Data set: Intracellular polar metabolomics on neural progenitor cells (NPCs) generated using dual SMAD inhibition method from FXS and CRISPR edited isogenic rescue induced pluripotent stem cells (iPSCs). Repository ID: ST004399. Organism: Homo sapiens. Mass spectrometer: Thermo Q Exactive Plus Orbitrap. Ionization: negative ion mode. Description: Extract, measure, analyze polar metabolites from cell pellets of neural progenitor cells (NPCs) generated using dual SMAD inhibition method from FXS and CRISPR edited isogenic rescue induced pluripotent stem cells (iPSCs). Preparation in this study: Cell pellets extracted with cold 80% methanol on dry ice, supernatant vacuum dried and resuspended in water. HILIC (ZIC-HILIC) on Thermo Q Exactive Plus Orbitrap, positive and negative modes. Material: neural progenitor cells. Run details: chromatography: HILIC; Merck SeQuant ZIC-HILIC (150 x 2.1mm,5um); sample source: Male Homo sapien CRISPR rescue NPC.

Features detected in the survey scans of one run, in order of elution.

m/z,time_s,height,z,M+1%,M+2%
93.045,220,3.3e5,-,-,-
134.052,220,3.2e5,-,-,-
179.034,220,1.2e5,-,-,-
169.069,222,1.9e5,-,-,-
218.104,222,1.2e5,-,-,-
204.052,222,9.1e4,-,-,-
187.098,222,9.0e4,-,-,-
135.066,223,3.6e5,-,-,-
187.073,223,1.4e5,-,-,-
180.077,223,1.4e5,-,-,-
178.072,223,1.1e5,-,-,-
215.093,223,1.1e5,-,-,-
218.068,223,1.1e5,-,-,-
158.054,223,9.9e4,-,-,-
220.084,223,9.5e4,-,-,-
121.003,223,9.2e4,-,-,-
121.059,223,8.9e4,-,-,-
150.055,225,5.3e5,-,-,-
185.111,225,8.5e4,-,-,-
191.082,226,7.9e5,-,-,-
165.018,226,8.1e4,-,-,-
134.041,227,3.5e5,-,-,-
123.901,227,1.2e5,-,-,-
174.961,227,1.1e5,-,-,-
164.071,227,8.7e4,-,-,-
148.039,227,8.5e4,-,-,-
76.003,229,2.7e5,-,-,-
138.055,229,2.3e5,-,-,-
134.042,230,3.0e5,-,-,-
127.003,230,1.4e5,-,-,-
100.998,230,1.2e5,-,-,-
207.066,230,8.5e4,-,-,-
144.056,232,7.5e5,-,-,-
173.046,232,6.7e5,-,-,-
146.071,232,6.7e5,-,-,-
173.082,232,6.2e5,-,-,-
177.077,232,5.8e5,-,-,-
146.035,232,5.2e5,-,-,-
133.040,232,4.6e5,-,-,-
135.055,232,4.6e5,-,-,-
96.055,232,4.5e5,-,-,-
225.089,232,4.5e5,1,14,-
201.078,232,4.0e5,-,-,-
200.094,232,3.7e5,-,-,-
119.060,232,3.3e5,-,-,-
174.066,232,3.3e5,-,-,-
156.056,232,3.3e5,-,-,-
89.013,232,3.2e5,-,-,-
158.071,232,3.1e5,-,-,-
120.019,232,3.1e5,-,-,-
152.045,232,2.9e5,-,-,-
203.093,232,2.9e5,-,-,-
164.082,232,2.7e5,-,-,-
169.051,232,2.6e5,-,-,-
142.040,232,2.5e5,-,-,-
147.030,232,2.2e5,-,-,-
151.061,232,2.1e5,-,-,-
149.035,232,2.0e5,-,-,-
84.027,232,1.7e5,-,-,-
98.035,232,1.7e5,-,-,-
170.046,232,1.6e5,-,-,-
108.032,232,1.6e5,-,-,-
172.070,232,1.6e5,-,-,-
97.003,232,1.5e5,-,-,-
201.089,232,1.5e5,-,-,-
189.041,232,1.4e5,-,-,-
94.040,232,1.4e5,-,-,-
79.029,232,1.3e5,-,-,-
267.100,232,1.3e5,-,-,-
187.073,232,1.3e5,-,-,-
165.041,232,1.2e5,-,-,-
136.014,232,1.2e5,-,-,-
215.093,232,1.1e5,-,-,-
175.025,232,1.1e5,-,-,-
197.083,232,1.1e5,-,-,-
190.061,232,1.1e5,-,-,-
114.027,232,1.1e5,-,-,-
158.054,232,1.0e5,-,-,-
181.061,232,9.9e4,-,-,-
240.100,232,9.7e4,-,-,-
167.045,232,9.4e4,-,-,-
252.088,232,8.9e4,-,-,-
145.013,233,2.2e5,-,-,-
218.104,233,1.4e5,-,-,-
170.081,233,1.0e5,-,-,-
155.045,233,9.8e4,-,-,-
84.044,233,9.4e4,-,-,-
155.070,233,9.3e4,-,-,-
149.082,233,9.1e4,-,-,-
163.049,233,8.3e4,-,-,-
134.051,235,3.5e5,-,-,-
136.990,235,1.9e5,-,-,-
132.041,235,1.6e5,-,-,-
194.939,235,1.5e5,-,-,-
134.096,235,1.3e5,-,-,-
125.071,235,1.3e5,-,-,-
175.080,235,9.2e4,-,-,-
229.084,236,2.0e5,-,-,-
199.108,236,1.2e5,-,-,-
195.077,236,1.2e5,-,-,-
